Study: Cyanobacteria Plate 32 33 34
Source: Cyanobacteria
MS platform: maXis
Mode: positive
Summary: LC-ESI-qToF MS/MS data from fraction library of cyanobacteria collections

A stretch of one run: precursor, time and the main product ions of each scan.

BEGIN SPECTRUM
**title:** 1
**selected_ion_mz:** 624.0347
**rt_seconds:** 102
mz & I(rel) \\
125.9907 & 4 \\
269.9359 & 7 \\
311.9506 & 6 \\
313.1005 & 4 \\
331.9528 & 9 \\
337.1074 & 8 \\
351.9668 & 8 \\
393.9681 & 4 \\
415.9737 & 5 \\
455.9954 & 6 \\
475.9897 & 8 \\
477.9914 & 6 \\
540.0028 & 11 \\
558.0214 & 7 \\
622.0291 & 100 \\
END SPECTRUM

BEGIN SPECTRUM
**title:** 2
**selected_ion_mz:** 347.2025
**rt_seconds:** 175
mz & I(rel) \\
105.0700 & 16 \\
109.1014 & 13 \\
121.0659 & 8 \\
121.1019 & 10 \\
123.0776 & 8 \\
135.0795 & 8 \\
141.1009 & 7 \\
147.0799 & 10 \\
151.0364 & 7 \\
151.0712 & 7 \\
163.0763 & 11 \\
167.1027 & 9 \\
179.0724 & 10 \\
193.0809 & 8 \\
207.0960 & 8 \\
211.1108 & 7 \\
217.0488 & 8 \\
225.0858 & 8 \\
247.1372 & 8 \\
286.1341 & 9 \\
345.1749 & 8 \\
347.2026 & 100 \\
END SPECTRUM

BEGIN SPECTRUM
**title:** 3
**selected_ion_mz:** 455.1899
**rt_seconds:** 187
mz & I(rel) \\
105.0699 & 8 \\
106.0724 & 7 \\
109.0647 & 9 \\
109.1027 & 14 \\
134.0961 & 8 \\
149.0589 & 7 \\
159.0828 & 6 \\
167.0576 & 5 \\
169.0965 & 5 \\
184.1144 & 5 \\
190.1219 & 10 \\
219.1125 & 7 \\
227.1159 & 6 \\
239.1030 & 5 \\
261.1267 & 7 \\
280.2661 & 5 \\
287.1310 & 8 \\
304.1941 & 6 \\
377.1749 & 7 \\
453.2226 & 11 \\
453.2572 & 12 \\
455.1886 & 100 \\
END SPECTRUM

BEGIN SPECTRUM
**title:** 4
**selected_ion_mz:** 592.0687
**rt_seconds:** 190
mz & I(rel) \\
114.1270 & 16 \\
129.0485 & 100 \\
130.0498 & 10 \\
138.0630 & 8 \\
155.0267 & 10 \\
165.0473 & 10 \\
228.1186 & 8 \\
229.0133 & 8 \\
229.1191 & 8 \\
264.9970 & 9 \\
266.9922 & 24 \\
307.1461 & 7 \\
327.1538 & 10 \\
361.2408 & 8 \\
365.0709 & 7 \\
366.0621 & 10 \\
464.0359 & 7 \\
466.0258 & 9 \\
492.1033 & 9 \\
494.1068 & 9 \\
590.0695 & 7 \\
592.0699 & 8 \\
END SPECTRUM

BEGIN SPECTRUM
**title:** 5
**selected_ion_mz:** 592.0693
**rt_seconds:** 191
mz & I(rel) \\
105.0730 & 11 \\
114.1291 & 14 \\
129.0482 & 100 \\
130.0770 & 10 \\
165.0488 & 10 \\
216.1375 & 8 \\
228.1129 & 11 \\
264.9944 & 27 \\
266.9908 & 25 \\
269.1115 & 8 \\
327.1613 & 12 \\
338.0595 & 12 \\
362.9580 & 9 \\
364.0610 & 9 \\
366.0614 & 10 \\
384.0677 & 9 \\
434.0306 & 7 \\
436.0251 & 10 \\
492.1058 & 19 \\
494.0957 & 14 \\
589.2734 & 9 \\
590.0672 & 9 \\
END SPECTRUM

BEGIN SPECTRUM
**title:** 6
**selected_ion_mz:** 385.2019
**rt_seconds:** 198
mz & I(rel) \\
105.0313 & 9 \\
105.0675 & 5 \\
133.9976 & 6 \\
135.0815 & 7 \\
136.9740 & 5 \\
158.1519 & 8 \\
177.1239 & 7 \\
215.0983 & 5 \\
227.1457 & 7 \\
228.1949 & 5 \\
239.1349 & 6 \\
323.2017 & 6 \\
367.2695 & 6 \\
383.1901 & 5 \\
385.2014 & 100 \\
END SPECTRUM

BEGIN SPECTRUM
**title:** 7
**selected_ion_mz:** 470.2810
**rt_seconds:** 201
mz & I(rel) \\
105.0692 & 18 \\
109.1032 & 6 \\
149.0575 & 9 \\
160.1149 & 9 \\
172.1109 & 10 \\
174.1294 & 11 \\
187.0746 & 9 \\
190.1234 & 10 \\
191.1274 & 9 \\
243.0974 & 9 \\
291.1856 & 9 \\
293.1972 & 8 \\
305.2000 & 14 \\
306.1934 & 6 \\
321.1952 & 71 \\
322.2008 & 13 \\
412.2671 & 6 \\
453.2687 & 9 \\
468.2320 & 6 \\
470.2786 & 100 \\
END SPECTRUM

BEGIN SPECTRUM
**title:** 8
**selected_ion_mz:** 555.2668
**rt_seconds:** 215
mz & I(rel) \\
121.0658 & 9 \\
129.0506 & 2 \\
151.0438 & 2 \\
164.1055 & 23 \\
165.1108 & 4 \\
190.0890 & 2 \\
190.1237 & 3 \\
221.0913 & 3 \\
249.0826 & 3 \\
260.1614 & 3 \\
261.1645 & 2 \\
288.1575 & 5 \\
289.1136 & 2 \\
296.1766 & 2 \\
303.1303 & 2 \\
310.1426 & 2 \\
439.2199 & 19 \\
440.2236 & 7 \\
555.2667 & 100 \\
END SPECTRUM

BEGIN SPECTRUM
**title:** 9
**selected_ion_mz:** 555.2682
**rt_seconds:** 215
mz & I(rel) \\
121.0650 & 8 \\
122.0674 & 4 \\
129.0497 & 3 \\
164.1068 & 34 \\
165.1098 & 9 \\
190.0840 & 3 \\
199.1173 & 3 \\
221.0914 & 3 \\
260.1632 & 5 \\
261.1689 & 5 \\
279.0973 & 3 \\
288.1613 & 5 \\
296.1754 & 6 \\
310.1436 & 4 \\
319.1655 & 5 \\
321.1807 & 3 \\
335.1600 & 2 \\
344.1721 & 2 \\
439.2211 & 19 \\
440.2239 & 7 \\
553.3912 & 3 \\
555.2686 & 100 \\
END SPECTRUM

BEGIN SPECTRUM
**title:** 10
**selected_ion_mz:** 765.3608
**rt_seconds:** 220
mz & I(rel) \\
163.1055 & 3 \\
263.1580 & 3 \\
280.1344 & 3 \\
285.1435 & 100 \\
286.1478 & 11 \\
287.1484 & 4 \\
316.1458 & 3 \\
520.3061 & 4 \\
521.3070 & 4 \\
523.2686 & 2 \\
525.3139 & 29 \\
526.3157 & 5 \\
527.2148 & 2 \\
527.3169 & 3 \\
763.4250 & 3 \\
765.3530 & 2 \\
END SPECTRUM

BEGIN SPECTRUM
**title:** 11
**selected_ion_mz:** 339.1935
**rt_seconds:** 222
mz & I(rel) \\
105.0694 & 5 \\
107.0566 & 3 \\
135.0793 & 11 \\
145.1027 & 3 \\
173.0951 & 51 \\
209.1180 & 7 \\
263.1621 & 100 \\
263.2097 & 3 \\
263.9816 & 5 \\
264.1649 & 23 \\
279.1231 & 6 \\
337.1015 & 9 \\
337.2538 & 12 \\
339.1927 & 53 \\
END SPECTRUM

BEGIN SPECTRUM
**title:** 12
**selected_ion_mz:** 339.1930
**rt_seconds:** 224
mz & I(rel) \\
107.0451 & 7 \\
135.0817 & 24 \\
137.0919 & 4 \\
145.0687 & 5 \\
173.0957 & 37 \\
263.1611 & 100 \\
264.1630 & 7 \\
315.1470 & 6 \\
337.1086 & 16 \\
337.2479 & 13 \\
339.1927 & 55 \\
END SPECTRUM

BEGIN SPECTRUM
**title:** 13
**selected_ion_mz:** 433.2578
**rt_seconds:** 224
mz & I(rel) \\
107.0498 & 22 \\
129.1062 & 6 \\
133.0686 & 10 \\
135.0804 & 100 \\
136.0843 & 22 \\
145.1028 & 9 \\
147.1216 & 5 \\
189.0934 & 5 \\
191.1131 & 5 \\
209.1173 & 95 \\
210.1212 & 17 \\
263.1596 & 5 \\
265.1779 & 52 \\
266.1818 & 10 \\
297.1367 & 4 \\
355.1882 & 10 \\
357.1376 & 8 \\
431.2355 & 6 \\
END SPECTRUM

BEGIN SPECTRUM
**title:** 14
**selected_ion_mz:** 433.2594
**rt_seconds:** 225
mz & I(rel) \\
105.0761 & 5 \\
107.0486 & 15 \\
109.1018 & 10 \\
121.1048 & 9 \\
133.0688 & 5 \\
135.0799 & 85 \\
136.0880 & 10 \\
151.0399 & 8 \\
153.0475 & 5 \\
153.0878 & 5 \\
191.1047 & 5 \\
209.1179 & 100 \\
210.1205 & 18 \\
265.1817 & 31 \\
297.1410 & 8 \\
335.1707 & 7 \\
357.1369 & 5 \\
375.1400 & 7 \\
431.3029 & 6 \\
433.2656 & 6 \\
END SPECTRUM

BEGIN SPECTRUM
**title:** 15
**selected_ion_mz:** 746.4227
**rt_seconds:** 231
mz & I(rel) \\
119.0850 & 3 \\
135.0818 & 3 \\
331.1831 & 3 \\
332.2205 & 12 \\
333.2117 & 2 \\
334.2303 & 9 \\
336.2499 & 10 \\
437.1939 & 100 \\
438.1975 & 24 \\
439.1985 & 10 \\
END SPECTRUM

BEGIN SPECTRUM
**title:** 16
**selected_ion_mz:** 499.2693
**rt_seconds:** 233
mz & I(rel) \\
159.1174 & 1 \\
190.1291 & 1 \\
497.2465 & 2 \\
497.3145 & 1 \\
499.2683 & 100 \\
END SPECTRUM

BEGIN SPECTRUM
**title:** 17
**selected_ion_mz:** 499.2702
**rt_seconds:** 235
mz & I(rel) \\
105.0713 & 2 \\
129.0465 & 3 \\
177.0973 & 2 \\
263.1670 & 2 \\
499.2694 & 100 \\
END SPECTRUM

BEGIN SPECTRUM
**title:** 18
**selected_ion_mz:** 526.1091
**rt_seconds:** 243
mz & I(rel) \\
129.0482 & 100 \\
130.0509 & 7 \\
131.0436 & 9 \\
143.0274 & 6 \\
163.0750 & 8 \\
166.1240 & 9 \\
175.0161 & 5 \\
254.1006 & 6 \\
298.9968 & 8 \\
300.9991 & 13 \\
352.0648 & 5 \\
370.0753 & 6 \\
372.0682 & 13 \\
386.1693 & 8 \\
398.0684 & 20 \\
400.0682 & 12 \\
523.2845 & 7 \\
526.1099 & 7 \\
END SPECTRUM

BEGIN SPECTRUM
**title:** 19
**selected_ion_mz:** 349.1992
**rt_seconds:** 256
mz & I(rel) \\
161.1323 & 3 \\
335.2889 & 6 \\
349.1987 & 100 \\
END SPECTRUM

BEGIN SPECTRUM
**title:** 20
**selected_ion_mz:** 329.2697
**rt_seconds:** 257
mz & I(rel) \\
107.0851 & 5 \\
109.0612 & 5 \\
137.0600 & 42 \\
138.0634 & 14 \\
139.0673 & 3 \\
143.1177 & 5 \\
147.1167 & 4 \\
149.0578 & 7 \\
149.1581 & 3 \\
151.0725 & 4 \\
152.0773 & 5 \\
203.1820 & 6 \\
231.1734 & 4 \\
232.1828 & 3 \\
237.2197 & 3 \\
241.1642 & 5 \\
249.1841 & 11 \\
277.1799 & 100 \\
278.1829 & 21 \\
279.1829 & 6 \\
295.1889 & 3 \\
311.2617 & 3 \\
END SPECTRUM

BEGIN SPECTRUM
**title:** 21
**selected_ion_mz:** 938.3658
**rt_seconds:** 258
mz & I(rel) \\
172.1112 & 24 \\
184.0445 & 13 \\
279.0940 & 15 \\
285.1068 & 40 \\
286.1081 & 30 \\
287.1118 & 13 \\
302.1315 & 35 \\
303.1353 & 24 \\
304.1301 & 28 \\
392.1743 & 14 \\
393.1792 & 15 \\
394.1755 & 23 \\
395.1700 & 12 \\
513.2144 & 39 \\
514.2175 & 34 \\
515.2161 & 29 \\
906.3839 & 11 \\
933.3753 & 22 \\
934.3806 & 100 \\
935.3812 & 58 \\
936.3826 & 22 \\
938.3699 & 20 \\
END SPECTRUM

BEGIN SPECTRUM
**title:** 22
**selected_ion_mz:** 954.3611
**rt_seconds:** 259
mz & I(rel) \\
172.1147 & 3 \\
278.0968 & 3 \\
285.1068 & 3 \\
302.1281 & 3 \\
392.1733 & 4 \\
393.1767 & 4 \\
414.1568 & 9 \\
415.1566 & 4 \\
485.6666 & 7 \\
486.6720 & 3 \\
513.2162 & 4 \\
535.2003 & 8 \\
536.1998 & 5 \\
743.2701 & 8 \\
854.3548 & 3 \\
904.4001 & 3 \\
926.3683 & 3 \\
932.3811 & 5 \\
933.3843 & 3 \\
951.3370 & 3 \\
952.3500 & 4 \\
954.3621 & 100 \\
END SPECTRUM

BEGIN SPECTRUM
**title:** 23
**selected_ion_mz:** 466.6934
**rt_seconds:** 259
mz & I(rel) \\
156.1021 & 12 \\
172.1138 & 18 \\
183.1124 & 16 \\
184.0417 & 17 \\
184.0960 & 45 \\
210.0332 & 12 \\
231.0581 & 16 \\
278.0965 & 19 \\
279.0801 & 14 \\
285.1075 & 30 \\
302.1327 & 11 \\
347.1557 & 31 \\
392.1770 & 11 \\
404.1682 & 12 \\
434.6871 & 13 \\
435.1844 & 11 \\
444.1954 & 12 \\
448.6779 & 26 \\
449.1852 & 14 \\
452.6962 & 100 \\
453.1957 & 33 \\
453.6954 & 18 \\
END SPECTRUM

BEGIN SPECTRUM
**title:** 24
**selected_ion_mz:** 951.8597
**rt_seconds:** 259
mz & I(rel) \\
285.1037 & 13 \\
302.1349 & 12 \\
392.1776 & 46 \\
393.1778 & 12 \\
471.6665 & 11 \\
485.6680 & 100 \\
486.1773 & 53 \\
486.6691 & 17 \\
513.2147 & 46 \\
514.2170 & 23 \\
821.3293 & 25 \\
822.3206 & 9 \\
868.3313 & 13 \\
904.3851 & 18 \\
905.4083 & 11 \\
932.3774 & 55 \\
933.3827 & 40 \\
934.3799 & 40 \\
935.3896 & 16 \\
936.4576 & 12 \\
948.3738 & 10 \\
951.8463 & 14 \\
END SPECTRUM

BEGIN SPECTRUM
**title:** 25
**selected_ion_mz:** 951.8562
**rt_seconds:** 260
mz & I(rel) \\
278.0929 & 16 \\
302.1284 & 12 \\
392.1774 & 50 \\
393.1803 & 24 \\
471.6723 & 12 \\
485.6651 & 100 \\
486.1672 & 46 \\
486.6664 & 69 \\
487.1701 & 20 \\
513.2155 & 67 \\
541.2048 & 13 \\
743.2759 & 10 \\
904.3743 & 10 \\
904.4760 & 10 \\
905.3783 & 12 \\
926.3569 & 10 \\
932.3729 & 98 \\
933.3806 & 83 \\
934.3840 & 17 \\
935.3706 & 12 \\
936.3578 & 12 \\
951.8573 & 23 \\
END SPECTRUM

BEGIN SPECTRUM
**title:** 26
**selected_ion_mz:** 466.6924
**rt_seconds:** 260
mz & I(rel) \\
166.0318 & 17 \\
172.1113 & 12 \\
183.1120 & 16 \\
184.0426 & 16 \\
184.0961 & 54 \\
210.0335 & 13 \\
231.0578 & 27 \\
261.0677 & 13 \\
278.0955 & 13 \\
279.0786 & 26 \\
285.1063 & 28 \\
302.1299 & 14 \\
312.1168 & 14 \\
347.1505 & 42 \\
347.6554 & 15 \\
404.1699 & 17 \\
404.6758 & 14 \\
448.6826 & 25 \\
452.6967 & 100 \\
453.1981 & 38 \\
453.6953 & 35 \\
454.2043 & 13 \\
END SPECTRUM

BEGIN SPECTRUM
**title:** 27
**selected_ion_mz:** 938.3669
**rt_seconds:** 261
mz & I(rel) \\
172.1120 & 22 \\
278.0954 & 15 \\
279.0978 & 10 \\
280.0896 & 9 \\
285.1044 & 32 \\
286.1083 & 23 \\
287.1026 & 17 \\
295.1226 & 7 \\
302.1312 & 23 \\
303.1346 & 20 \\
304.1293 & 13 \\
392.1759 & 25 \\
393.1784 & 13 \\
394.1747 & 14 \\
513.2144 & 22 \\
514.2196 & 20 \\
515.2193 & 21 \\
906.3860 & 10 \\
933.3810 & 19 \\
934.3818 & 100 \\
935.3805 & 56 \\
936.3810 & 17 \\
END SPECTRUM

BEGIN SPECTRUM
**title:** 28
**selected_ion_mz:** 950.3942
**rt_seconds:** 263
mz & I(rel) \\
211.1464 & 21 \\
302.1289 & 18 \\
392.1774 & 68 \\
393.1820 & 13 \\
410.1855 & 27 \\
411.1874 & 24 \\
485.6684 & 100 \\
486.1682 & 44 \\
486.6677 & 22 \\
487.1721 & 11 \\
513.2151 & 73 \\
514.2147 & 18 \\
515.2184 & 12 \\
542.2234 & 10 \\
904.3793 & 20 \\
932.3760 & 92 \\
933.3829 & 77 \\
934.3740 & 23 \\
935.3740 & 11 \\
936.3430 & 11 \\
938.3680 & 12 \\
950.3818 & 37 \\
END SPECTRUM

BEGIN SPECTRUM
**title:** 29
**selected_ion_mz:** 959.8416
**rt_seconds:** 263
mz & I(rel) \\
392.1772 & 19 \\
393.1761 & 8 \\
415.1646 & 11 \\
481.1579 & 9 \\
493.6547 & 17 \\
494.1616 & 6 \\
513.2173 & 16 \\
535.1992 & 6 \\
721.3057 & 5 \\
904.3870 & 6 \\
932.3724 & 7 \\
954.3646 & 19 \\
955.3652 & 88 \\
956.3618 & 100 \\
956.5466 & 6 \\
957.3654 & 83 \\
959.8412 & 8 \\
END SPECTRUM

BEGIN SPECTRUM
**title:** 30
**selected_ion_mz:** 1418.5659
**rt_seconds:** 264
mz & I(rel) \\
392.1746 & 10 \\
393.1724 & 5 \\
394.1792 & 6 \\
513.2148 & 9 \\
541.1990 & 6 \\
722.2963 & 7 \\
904.3760 & 5 \\
914.3586 & 5 \\
932.3795 & 68 \\
933.3843 & 45 \\
934.3813 & 25 \\
935.3834 & 11 \\
951.3455 & 6 \\
951.8573 & 14 \\
952.3449 & 12 \\
952.8655 & 7 \\
953.3719 & 6 \\
954.3621 & 100 \\
955.3643 & 60 \\
956.3646 & 30 \\
957.3600 & 10 \\
958.3667 & 6 \\
END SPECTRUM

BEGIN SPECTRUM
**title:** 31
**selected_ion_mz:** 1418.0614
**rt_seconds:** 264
mz & I(rel) \\
392.1779 & 17 \\
513.2068 & 6 \\
904.3802 & 5 \\
914.3727 & 5 \\
915.5007 & 4 \\
932.3814 & 87 \\
933.3842 & 49 \\
934.3792 & 26 \\
935.3760 & 11 \\
951.3392 & 12 \\
951.8604 & 6 \\
952.3629 & 8 \\
952.8602 & 6 \\
953.3745 & 4 \\
954.3624 & 100 \\
955.3657 & 54 \\
956.3627 & 21 \\
957.3716 & 9 \\
959.3634 & 6 \\
970.3327 & 7 \\
END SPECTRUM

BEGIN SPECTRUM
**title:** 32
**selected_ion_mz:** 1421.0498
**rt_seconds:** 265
mz & I(rel) \\
485.6655 & 6 \\
514.2278 & 4 \\
915.3655 & 5 \\
930.3726 & 4 \\
932.3770 & 52 \\
933.3812 & 36 \\
934.3834 & 16 \\
935.3803 & 7 \\
951.3967 & 5 \\
951.8459 & 12 \\
952.3591 & 8 \\
954.3622 & 100 \\
955.3647 & 50 \\
956.3616 & 34 \\
957.3593 & 21 \\
958.3477 & 5 \\
959.8430 & 4 \\
970.3109 & 5 \\
END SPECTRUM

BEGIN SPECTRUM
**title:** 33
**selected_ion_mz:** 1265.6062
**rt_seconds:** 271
mz & I(rel) \\
392.1757 & 22 \\
393.1819 & 4 \\
513.2184 & 14 \\
514.2242 & 5 \\
721.3068 & 4 \\
904.3938 & 6 \\
914.3831 & 5 \\
932.3825 & 34 \\
933.3858 & 26 \\
934.3840 & 10 \\
935.3892 & 5 \\
952.3502 & 10 \\
952.8455 & 5 \\
954.3626 & 100 \\
955.3662 & 57 \\
956.3641 & 33 \\
957.3558 & 17 \\
END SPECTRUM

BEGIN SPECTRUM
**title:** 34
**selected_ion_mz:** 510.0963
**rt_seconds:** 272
mz & I(rel) \\
129.0475 & 100 \\
130.0514 & 8 \\
143.0256 & 26 \\
145.0248 & 10 \\
146.0729 & 6 \\
153.0487 & 9 \\
171.0204 & 17 \\
173.0196 & 7 \\
181.0407 & 8 \\
209.0379 & 6 \\
217.0238 & 5 \\
219.0153 & 6 \\
280.9907 & 10 \\
282.9885 & 16 \\
283.9868 & 6 \\
284.9844 & 6 \\
352.0626 & 10 \\
354.0593 & 9 \\
380.0591 & 14 \\
382.0564 & 10 \\
508.1037 & 7 \\
510.1001 & 6 \\
END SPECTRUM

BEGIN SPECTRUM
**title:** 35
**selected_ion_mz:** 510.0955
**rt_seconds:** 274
mz & I(rel) \\
115.0297 & 7 \\
122.9765 & 6 \\
124.9716 & 6 \\
129.0478 & 100 \\
130.0523 & 16 \\
131.0409 & 11 \\
135.1148 & 6 \\
143.0263 & 18 \\
171.0192 & 18 \\
173.0182 & 9 \\
209.0324 & 7 \\
254.0962 & 6 \\
280.9900 & 18 \\
282.9866 & 13 \\
284.9866 & 10 \\
352.0603 & 7 \\
354.0598 & 13 \\
380.0540 & 7 \\
382.0519 & 20 \\
472.2360 & 7 \\
508.1058 & 10 \\
510.0980 & 7 \\
END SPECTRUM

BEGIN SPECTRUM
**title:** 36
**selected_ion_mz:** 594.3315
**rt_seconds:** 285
mz & I(rel) \\
105.0684 & 9 \\
140.0160 & 5 \\
172.1355 & 12 \\
182.1169 & 100 \\
183.0570 & 9 \\
183.1196 & 25 \\
196.1323 & 23 \\
209.0773 & 13 \\
226.0996 & 20 \\
325.1708 & 8 \\
413.2139 & 9 \\
594.3312 & 36 \\
END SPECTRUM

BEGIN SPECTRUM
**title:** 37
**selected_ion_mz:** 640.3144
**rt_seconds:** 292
mz & I(rel) \\
206.1191 & 5 \\
208.1460 & 2 \\
318.2397 & 3 \\
323.2248 & 2 \\
332.0996 & 3 \\
416.1627 & 2 \\
584.2963 & 3 \\
640.3132 & 100 \\
END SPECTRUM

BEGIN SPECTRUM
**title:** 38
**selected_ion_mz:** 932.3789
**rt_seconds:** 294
mz & I(rel) \\
172.1109 & 34 \\
173.1135 & 6 \\
184.0428 & 7 \\
231.0608 & 14 \\
278.0955 & 17 \\
279.0815 & 7 \\
285.1058 & 48 \\
286.1086 & 9 \\
295.1183 & 10 \\
302.1324 & 39 \\
303.1319 & 8 \\
318.2450 & 6 \\
347.0641 & 7 \\
392.1750 & 23 \\
393.1793 & 9 \\
494.2204 & 6 \\
513.2151 & 44 \\
514.2204 & 15 \\
515.2188 & 10 \\
904.3882 & 10 \\
905.3783 & 15 \\
932.3833 & 100 \\
END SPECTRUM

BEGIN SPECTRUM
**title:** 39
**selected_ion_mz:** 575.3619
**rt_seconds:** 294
mz & I(rel) \\
289.1428 & 3 \\
291.1930 & 100 \\
291.2353 & 5 \\
292.1971 & 13 \\
305.2034 & 3 \\
307.1658 & 16 \\
307.2047 & 2 \\
308.1771 & 5 \\
309.1685 & 2 \\
309.2032 & 8 \\
310.2128 & 2 \\
311.1978 & 7 \\
325.1688 & 15 \\
343.1794 & 10 \\
344.1830 & 3 \\
575.3601 & 20 \\
END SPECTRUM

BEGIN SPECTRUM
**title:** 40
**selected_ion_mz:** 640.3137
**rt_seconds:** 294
mz & I(rel) \\
155.1086 & 5 \\
182.1169 & 10 \\
210.1487 & 4 \\
318.2411 & 6 \\
336.1793 & 5 \\
347.2228 & 8 \\
375.2169 & 7 \\
513.2134 & 5 \\
637.2797 & 6 \\
640.3135 & 100 \\
END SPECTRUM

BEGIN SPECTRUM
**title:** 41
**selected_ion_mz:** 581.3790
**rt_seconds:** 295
mz & I(rel) \\
155.1022 & 8 \\
196.1715 & 9 \\
269.2105 & 8 \\
270.2138 & 5 \\
280.2661 & 8 \\
291.1947 & 19 \\
292.1953 & 10 \\
293.2000 & 9 \\
298.1810 & 5 \\
311.1960 & 19 \\
313.1742 & 100 \\
314.1784 & 22 \\
315.1971 & 8 \\
316.2241 & 20 \\
317.2251 & 7 \\
318.2383 & 18 \\
319.2538 & 5 \\
561.3708 & 9 \\
562.3848 & 7 \\
579.3452 & 8 \\
579.4168 & 7 \\
END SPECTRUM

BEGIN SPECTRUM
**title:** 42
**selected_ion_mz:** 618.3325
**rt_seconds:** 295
mz & I(rel) \\
111.0823 & 10 \\
141.0689 & 7 \\
162.1265 & 27 \\
167.0912 & 9 \\
196.1334 & 25 \\
206.1172 & 100 \\
207.1209 & 28 \\
209.0739 & 13 \\
226.1016 & 18 \\
282.1353 & 8 \\
291.1909 & 8 \\
313.1714 & 17 \\
318.2416 & 11 \\
319.2446 & 9 \\
347.2134 & 7 \\
348.2185 & 9 \\
350.1837 & 7 \\
353.3018 & 8 \\
393.9623 & 7 \\
477.9892 & 8 \\
616.3111 & 7 \\
618.3328 & 24 \\
END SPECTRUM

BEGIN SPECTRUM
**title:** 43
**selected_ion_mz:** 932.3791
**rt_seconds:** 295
mz & I(rel) \\
172.1133 & 19 \\
173.1201 & 9 \\
184.0455 & 10 \\
231.0571 & 16 \\
278.0953 & 27 \\
279.0853 & 9 \\
280.0921 & 7 \\
285.1045 & 38 \\
286.1069 & 17 \\
287.1153 & 7 \\
287.1548 & 8 \\
302.1319 & 45 \\
303.1319 & 14 \\
304.1327 & 7 \\
392.1758 & 43 \\
393.1807 & 7 \\
494.2160 & 7 \\
513.2160 & 49 \\
514.2181 & 24 \\
514.2814 & 7 \\
722.2409 & 9 \\
932.3798 & 100 \\
END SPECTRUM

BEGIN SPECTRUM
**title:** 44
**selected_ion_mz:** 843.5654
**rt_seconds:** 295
mz & I(rel) \\
307.1579 & 15 \\
308.1606 & 4 \\
313.1761 & 5 \\
325.1677 & 31 \\
326.1695 & 7 \\
327.1677 & 3 \\
343.1799 & 39 \\
344.1830 & 7 \\
575.3615 & 100 \\
575.4293 & 3 \\
576.3657 & 32 \\
577.3683 & 9 \\
578.2827 & 4 \\
END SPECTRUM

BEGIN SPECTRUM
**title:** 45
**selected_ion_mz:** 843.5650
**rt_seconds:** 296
mz & I(rel) \\
307.1573 & 18 \\
313.1734 & 3 \\
325.1675 & 27 \\
326.1728 & 7 \\
343.1792 & 43 \\
344.1807 & 7 \\
573.2774 & 2 \\
573.3541 & 2 \\
575.3621 & 100 \\
575.4532 & 4 \\
576.3652 & 38 \\
577.3660 & 8 \\
578.2797 & 7 \\
578.3634 & 2 \\
579.2837 & 3 \\
579.3560 & 2 \\
581.3818 & 2 \\
END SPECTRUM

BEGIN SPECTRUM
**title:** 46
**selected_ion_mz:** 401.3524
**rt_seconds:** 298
mz & I(rel) \\
109.1006 & 9 \\
123.1149 & 5 \\
129.1021 & 21 \\
135.1191 & 6 \\
141.1000 & 9 \\
149.1312 & 4 \\
165.1655 & 6 \\
191.1777 & 12 \\
217.1953 & 4 \\
273.2578 & 10 \\
296.2941 & 100 \\
297.2993 & 32 \\
298.3003 & 6 \\
341.1401 & 5 \\
399.3566 & 13 \\
399.4212 & 6 \\
401.3516 & 39 \\
END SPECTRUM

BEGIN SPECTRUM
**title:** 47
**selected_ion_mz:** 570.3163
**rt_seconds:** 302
mz & I(rel) \\
111.0809 & 10 \\
138.0909 & 11 \\
142.0920 & 6 \\
146.0936 & 6 \\
174.1301 & 6 \\
186.0940 & 5 \\
196.1331 & 56 \\
206.1192 & 30 \\
207.1178 & 8 \\
224.1272 & 74 \\
291.1933 & 12 \\
292.1999 & 10 \\
296.1486 & 29 \\
336.2617 & 7 \\
337.0997 & 7 \\
343.1883 & 8 \\
369.2347 & 8 \\
415.2240 & 28 \\
416.2308 & 7 \\
552.3073 & 6 \\
570.3160 & 100 \\
END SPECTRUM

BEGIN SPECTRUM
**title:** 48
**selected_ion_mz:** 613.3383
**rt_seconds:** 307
mz & I(rel) \\
291.1954 & 6 \\
316.2287 & 19 \\
317.2226 & 13 \\
318.2404 & 65 \\
318.3007 & 6 \\
319.2426 & 18 \\
383.2038 & 4 \\
497.2763 & 4 \\
515.2421 & 5 \\
613.3369 & 100 \\
END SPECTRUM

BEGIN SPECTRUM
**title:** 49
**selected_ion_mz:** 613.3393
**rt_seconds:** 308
mz & I(rel) \\
193.1255 & 1 \\
291.1951 & 2 \\
316.2244 & 5 \\
318.2402 & 15 \\
319.2427 & 5 \\
337.1033 & 2 \\
341.1616 & 1 \\
367.1941 & 4 \\
383.2033 & 1 \\
457.2800 & 2 \\
481.2637 & 2 \\
497.2693 & 2 \\
613.3394 & 100 \\
END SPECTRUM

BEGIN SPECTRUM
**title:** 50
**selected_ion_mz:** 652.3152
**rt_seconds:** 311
mz & I(rel) \\
134.0963 & 10 \\
152.0719 & 7 \\
167.0944 & 10 \\
181.0993 & 4 \\
206.1174 & 100 \\
207.1182 & 14 \\
208.0921 & 4 \\
224.1310 & 7 \\
226.1018 & 7 \\
234.1503 & 5 \\
244.1342 & 7 \\
291.1938 & 8 \\
318.2402 & 9 \\
325.1693 & 5 \\
336.2505 & 49 \\
337.1034 & 31 \\
337.2560 & 29 \\
338.2591 & 9 \\
342.2246 & 5 \\
382.2234 & 4 \\
448.2087 & 6 \\
652.3091 & 12 \\
END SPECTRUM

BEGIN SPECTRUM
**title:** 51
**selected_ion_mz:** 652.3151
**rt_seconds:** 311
mz & I(rel) \\
134.0948 & 8 \\
152.0688 & 10 \\
162.1270 & 21 \\
165.1133 & 11 \\
167.0952 & 6 \\
183.0580 & 4 \\
194.1108 & 4 \\
206.1172 & 100 \\
207.1191 & 9 \\
220.1273 & 5 \\
226.1006 & 8 \\
244.1316 & 10 \\
248.1592 & 4 \\
268.1106 & 4 \\
318.2373 & 8 \\
336.2501 & 89 \\
337.1063 & 10 \\
337.2534 & 28 \\
338.2597 & 5 \\
447.1986 & 4 \\
492.2258 & 4 \\
652.3130 & 12 \\
END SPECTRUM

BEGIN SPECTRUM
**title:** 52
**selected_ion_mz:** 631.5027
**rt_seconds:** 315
mz & I(rel) \\
190.1271 & 3 \\
318.2406 & 100 \\
319.2436 & 26 \\
320.2474 & 4 \\
334.2128 & 3 \\
336.2499 & 14 \\
337.1038 & 9 \\
337.2509 & 4 \\
629.3099 & 2 \\
629.3727 & 3 \\
END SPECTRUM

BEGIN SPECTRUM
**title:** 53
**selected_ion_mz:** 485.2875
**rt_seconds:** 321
mz & I(rel) \\
123.0831 & 7 \\
129.0731 & 8 \\
237.1144 & 6 \\
318.2429 & 10 \\
453.2643 & 7 \\
454.2696 & 8 \\
485.2886 & 100 \\
END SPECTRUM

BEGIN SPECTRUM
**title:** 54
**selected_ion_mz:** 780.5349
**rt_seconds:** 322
mz & I(rel) \\
143.0875 & 6 \\
162.1120 & 3 \\
185.1358 & 9 \\
206.1152 & 7 \\
316.2213 & 5 \\
318.2405 & 100 \\
319.2426 & 34 \\
320.2467 & 5 \\
336.2496 & 4 \\
453.2545 & 16 \\
485.2848 & 55 \\
486.2890 & 20 \\
487.2946 & 7 \\
END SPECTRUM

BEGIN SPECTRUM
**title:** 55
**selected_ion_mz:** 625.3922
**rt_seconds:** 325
mz & I(rel) \\
107.0850 & 3 \\
200.1068 & 3 \\
206.1138 & 2 \\
280.2598 & 3 \\
287.1426 & 3 \\
291.1910 & 5 \\
292.1935 & 2 \\
318.2416 & 6 \\
413.9748 & 2 \\
622.0278 & 13 \\
622.4316 & 4 \\
623.0259 & 7 \\
625.3925 & 100 \\
END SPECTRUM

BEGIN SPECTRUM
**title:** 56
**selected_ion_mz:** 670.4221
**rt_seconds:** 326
mz & I(rel) \\
206.1169 & 61 \\
207.1181 & 28 \\
318.2337 & 19 \\
336.2499 & 28 \\
668.3366 & 27 \\
670.4238 & 100 \\
END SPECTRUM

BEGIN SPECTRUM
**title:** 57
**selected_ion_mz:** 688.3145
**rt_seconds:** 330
mz & I(rel) \\
234.1485 & 3 \\
318.2480 & 7 \\
390.2979 & 4 \\
392.3112 & 3 \\
394.2729 & 8 \\
517.2162 & 4 \\
686.2979 & 3 \\
688.3123 & 100 \\
END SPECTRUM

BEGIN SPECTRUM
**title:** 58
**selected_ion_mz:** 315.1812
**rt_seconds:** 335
mz & I(rel) \\
105.0344 & 95 \\
129.0687 & 46 \\
131.0838 & 100 \\
149.0610 & 78 \\
184.1005 & 65 \\
187.1276 & 46 \\
313.2594 & 72 \\
END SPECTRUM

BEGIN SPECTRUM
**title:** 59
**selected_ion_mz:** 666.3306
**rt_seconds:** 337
mz & I(rel) \\
121.0660 & 5 \\
162.1270 & 8 \\
167.0945 & 10 \\
189.1013 & 6 \\
206.1181 & 100 \\
207.1198 & 23 \\
221.1128 & 7 \\
226.0957 & 6 \\
244.1302 & 8 \\
361.2325 & 18 \\
362.2411 & 6 \\
664.3134 & 9 \\
664.4567 & 6 \\
END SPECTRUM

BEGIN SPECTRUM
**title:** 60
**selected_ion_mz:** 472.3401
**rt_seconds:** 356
mz & I(rel) \\
105.0692 & 21 \\
134.0967 & 5 \\
230.1537 & 100 \\
231.1539 & 17 \\
472.3432 & 44 \\
END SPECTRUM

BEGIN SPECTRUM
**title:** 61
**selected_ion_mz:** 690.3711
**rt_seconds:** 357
mz & I(rel) \\
202.0821 & 11 \\
210.1100 & 45 \\
211.1081 & 8 \\
224.1232 & 9 \\
342.1706 & 21 \\
371.1930 & 6 \\
372.2020 & 6 \\
385.2136 & 5 \\
392.3102 & 15 \\
393.3096 & 8 \\
394.3306 & 12 \\
493.2766 & 10 \\
688.3557 & 7 \\
690.3707 & 100 \\
END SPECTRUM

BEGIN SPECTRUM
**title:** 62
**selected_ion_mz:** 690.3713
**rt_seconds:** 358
mz & I(rel) \\
140.0665 & 6 \\
156.0757 & 8 \\
162.0981 & 5 \\
164.1076 & 10 \\
193.0893 & 7 \\
202.0821 & 19 \\
210.1089 & 100 \\
211.1112 & 7 \\
211.1413 & 8 \\
225.1300 & 7 \\
342.1668 & 8 \\
371.1967 & 6 \\
379.2874 & 9 \\
385.1971 & 6 \\
392.3104 & 15 \\
393.3152 & 9 \\
394.3275 & 11 \\
395.3339 & 7 \\
462.2140 & 7 \\
669.4185 & 5 \\
687.3972 & 9 \\
690.3698 & 93 \\
END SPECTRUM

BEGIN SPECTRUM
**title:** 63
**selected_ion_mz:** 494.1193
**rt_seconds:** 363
mz & I(rel) \\
122.9758 & 12 \\
129.0488 & 100 \\
130.0515 & 7 \\
131.0855 & 25 \\
159.0808 & 19 \\
167.0624 & 39 \\
168.0685 & 8 \\
169.0587 & 13 \\
195.0574 & 44 \\
197.0558 & 13 \\
203.0388 & 17 \\
205.0368 & 9 \\
231.0318 & 9 \\
267.0102 & 36 \\
269.0085 & 34 \\
271.0057 & 8 \\
338.0846 & 13 \\
340.0800 & 11 \\
366.0787 & 69 \\
367.0811 & 12 \\
368.0751 & 51 \\
369.0775 & 9 \\
END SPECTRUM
